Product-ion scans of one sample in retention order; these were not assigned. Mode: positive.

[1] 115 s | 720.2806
vs [over 50%]: 498.914. s [20 to 50%]: 497.918. m [5 to 20%]: 499.898. w [up to 5%]: 484.900, 496.926, 465.848, 500.041.

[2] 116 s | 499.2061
vs [over 50%]: 484.910. s [20 to 50%]: 485.833, 424.847. m [5 to 20%]: 466.885, 480.945, 486.338, 467.875, 482.878, 486.851, 465.880. w [up to 5%]: 425.913, 468.878, 294.810, 488.491, 437.852, 423.847, 422.896, 481.983, 487.566, 488.092, 455.861, 296.861.

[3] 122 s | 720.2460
vs [over 50%]: 498.912. s [20 to 50%]: 497.922. m [5 to 20%]: 499.915, 496.972. w [up to 5%]: 465.854, 485.022, 466.854, 687.991, 479.843.

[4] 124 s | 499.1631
vs [over 50%]: 484.873. s [20 to 50%]: 485.849, 466.859. m [5 to 20%]: 424.843, 487.768, 485.424, 486.946, 482.777, 487.203, 467.908, 425.857. w [up to 5%]: 486.530, 464.794, 465.884, 294.851, 456.897, 483.907, 480.879, 467.340, 486.168, 488.327, 436.772.

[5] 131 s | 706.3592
vs [over 50%]: 484.899. s [20 to 50%]: 485.908. m [5 to 20%]: 486.890. w [up to 5%]: 483.934, 465.977.

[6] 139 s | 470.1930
vs [over 50%]: 408.847, 423.835, 451.857. s [20 to 50%]: 409.842, 424.865. m [5 to 20%]: 452.839, 428.866, 433.814, 425.792, 453.883, 261.762, 421.852, 454.866, 406.807, 410.887. w [up to 5%]: 422.848, 390.768, 449.828, 426.841, 398.790, 442.891, 407.867.

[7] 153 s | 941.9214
vs [over 50%]: 469.864. s [20 to 50%]: 734.003. m [5 to 20%]: 760.926, 733.029, 734.955, 761.933, 470.839, 762.964, 409.809, 925.161, 408.857, 407.492. w [up to 5%]: 471.869, 716.155, 423.838, 899.057, 716.897, 895.972, 731.972, 851.743, 705.934, 700.810.

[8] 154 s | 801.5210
vs [over 50%]: 592.152, 469.859, 593.959. s [20 to 50%]: 499.891, 470.889, 593.156. m [5 to 20%]: 757.026, 542.792, 545.928, 594.757, 644.149, 578.273, 756.021, 575.871, 530.865, 558.991, 500.824, 623.053, 784.090, 409.897, 765.867, 781.678.

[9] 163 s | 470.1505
vs [over 50%]: 450.896, 436.771, 423.771. s [20 to 50%]: 254.927, 452.862. m [5 to 20%]: 247.917.

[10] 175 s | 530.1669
vs [over 50%]: 455.803, 441.854. s [20 to 50%]: 467.927, 437.790, 499.811, 500.971, 456.847, 449.874. m [5 to 20%]: 485.812, 270.855, 469.836, 511.873, 515.334, 493.897, 387.866, 443.834, 458.783, 512.799, 351.964, 456.996, 408.678, 465.949.

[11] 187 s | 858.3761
vs [over 50%]: 557.868. s [20 to 50%]: 558.888. m [5 to 20%]: 666.039, 605.903, 495.892, 556.883, 455.835, 597.992, 584.883, 513.747, 319.116, 587.835, 555.895, 453.916, 519.085, 775.022, 559.878. w [up to 5%]: 535.866, 780.741, 721.741, 701.991, 617.897.

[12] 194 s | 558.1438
vs [over 50%]: 514.897, 451.846. s [20 to 50%]: 497.022, 499.022, 539.334, 495.156, 487.834, 541.031, 393.834, 483.084, 430.803, 528.959, 321.053, 502.773, 379.803, 539.775. m [5 to 20%]: 334.928, 527.803, 385.864, 207.053, 331.989, 540.000.

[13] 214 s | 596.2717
vs [over 50%]: 533.900, 551.898, 579.046, 534.871. s [20 to 50%]: 577.973, 515.919. m [5 to 20%]: 552.862, 536.024, 576.910, 532.803, 550.947, 561.085, 358.894, 553.018, 516.916, 451.022, 561.928, 579.919, 482.865, 564.116, 356.834, 582.084.

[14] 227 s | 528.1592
vs [over 50%]: 509.938, 511.862, 465.914. s [20 to 50%]: 510.874, 466.841, 467.902, 493.804. m [5 to 20%]: 497.863, 475.883, 498.777, 482.834, 449.951, 484.798, 455.831, 497.001, 431.799, 522.019, 384.928, 492.927, 463.742, 499.875, 448.835.

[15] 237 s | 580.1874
vs [over 50%]: 561.923. s [20 to 50%]: 562.861, 518.891, 534.891, 533.947, 536.880, 500.814, 444.805. m [5 to 20%]: 560.921, 519.887, 501.915, 535.855, 503.863, 490.795, 516.923, 563.911, 497.836, 517.837, 461.765, 544.857, 546.846, 537.875.

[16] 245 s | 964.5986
vs [over 50%]: 741.221. s [20 to 50%]: 742.131, 743.134. m [5 to 20%]: 723.200, 725.201, 724.210. w [up to 5%]: 497.864, 740.310.

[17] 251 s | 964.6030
vs [over 50%]: 741.153. s [20 to 50%]: 723.126, 742.207, 743.128, 518.086, 783.021. m [5 to 20%]: 782.034, 498.909, 504.110, 725.162, 931.857, 678.960, 913.054, 558.982, 931.680, 655.820, 799.147, 765.076, 903.241, 554.990, 584.962, 573.057.

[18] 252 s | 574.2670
vs [over 50%]: 473.959, 557.035, 439.833, 542.771, 440.822, 541.942, 259.183. s [20 to 50%]: 558.330, 541.726, 555.031, 558.003, 472.928, 198.803, 525.022, 554.071, 393.869, 526.334, 288.959, 468.053, 307.897, 434.960, 255.985.

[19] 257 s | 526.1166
vs [over 50%]: 507.855, 420.798. s [20 to 50%]: 495.859, 482.839, 464.849, 438.840, 421.830, 463.869, 479.844, 508.819, 436.806, 480.865, 461.874, 419.791, 422.828, 497.883, 448.823, 462.746, 451.814, 418.832. m [5 to 20%]: 481.822, 435.832.

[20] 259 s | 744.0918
vs [over 50%]: 725.985, 382.858, 507.847. s [20 to 50%]: 727.034, 525.896, 383.882, 508.864. m [5 to 20%]: 707.889, 708.185, 506.820, 725.089, 392.909, 699.942, 724.268, 384.854, 526.860, 682.063, 727.995, 709.043, 682.945, 380.923, 723.984.

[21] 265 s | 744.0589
vs [over 50%]: 725.145, 412.869. s [20 to 50%]: 382.857, 707.193, 726.197, 398.889, 413.913, 727.054, 570.490, 352.912, 518.986, 540.139, 417.741. m [5 to 20%]: 469.978, 525.873, 503.983, 681.960, 711.142, 530.555, 392.925, 654.838, 384.746.

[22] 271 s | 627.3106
vs [over 50%]: 609.132. s [20 to 50%]: 611.099, 595.037, 610.163, 607.954, 573.161, 593.943, 593.112, 565.870, 574.961, 608.491, 354.803, 482.897, 592.138, 597.951, 591.196, 382.892, 580.987, 580.339. m [5 to 20%]: 386.022, 594.180, 525.959.

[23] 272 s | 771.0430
vs [over 50%]: 525.881. s [20 to 50%]: 753.095, 534.996, 752.165, 751.115, 517.988. m [5 to 20%]: 535.967, 438.967, 754.205, 516.976, 724.103, 753.989, 585.077, 472.923, 436.843, 570.959, 618.116, 742.149, 740.123, 743.397, 724.874, 524.792.

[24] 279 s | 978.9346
vs [over 50%]: 741.171. s [20 to 50%]: 723.192. m [5 to 20%]: 739.286, 742.116, 740.286, 529.996, 724.200. w [up to 5%]: 721.251, 473.985, 502.970, 741.662, 739.591, 705.171.

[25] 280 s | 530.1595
vs [over 50%]: 441.877, 486.991, 485.873, 449.947, 519.336, 467.887. s [20 to 50%]: 442.871, 450.901, 468.905, 489.228, 520.341. m [5 to 20%]: 490.089, 487.524, 512.183, 511.847, 518.885, 506.608, 452.878, 510.951, 490.543, 492.329, 491.972.

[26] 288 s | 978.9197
vs [over 50%]: 743.179, 741.184, 739.152, 742.188. s [20 to 50%]: 470.024, 530.985, 744.087. m [5 to 20%]: 530.006, 528.972, 514.129, 739.980, 472.096, 740.169, 725.176, 498.154, 486.110, 532.022, 721.152, 961.395, 726.042, 546.128, 942.389.

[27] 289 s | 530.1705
vs [over 50%]: 512.960. s [20 to 50%]: 498.902, 512.122, 351.836, 382.866, 510.990, 274.866, 448.495, 510.772, 496.834, 289.959, 493.877. m [5 to 20%]: 511.805, 397.022, 383.944, 369.057, 486.990, 347.928, 312.959, 500.244, 471.116, 495.898.

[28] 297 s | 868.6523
vs [over 50%]: 706.416, 722.419, 707.415, 398.150, 723.396. s [20 to 50%]: 850.515, 399.174. m [5 to 20%]: 708.376, 724.417, 851.554, 380.197, 560.272. w [up to 5%]: 400.266, 709.378, 866.502, 450.082, 561.296, 396.147, 852.437, 381.102.

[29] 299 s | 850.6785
vs [over 50%]: 706.427. s [20 to 50%]: 707.369, 398.193. m [5 to 20%]: 706.651, 560.303, 399.209. w [up to 5%]: 380.253, 708.448, 561.281.

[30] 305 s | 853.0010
vs [over 50%]: 706.411, 707.400. s [20 to 50%]: 398.167. m [5 to 20%]: 708.396, 399.204. w [up to 5%]: 380.079, 560.284.

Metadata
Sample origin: Fungi
Acquired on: amaZon X
Preparation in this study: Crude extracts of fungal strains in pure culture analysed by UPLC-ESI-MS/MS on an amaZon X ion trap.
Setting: root endosphere isolate
Material: crude extract of pure fungal culture
Method: UPLC-ESI-MS/MS, amaZon X
Data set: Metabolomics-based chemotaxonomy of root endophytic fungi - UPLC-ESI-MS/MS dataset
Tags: Endophytes, Fungi
Repository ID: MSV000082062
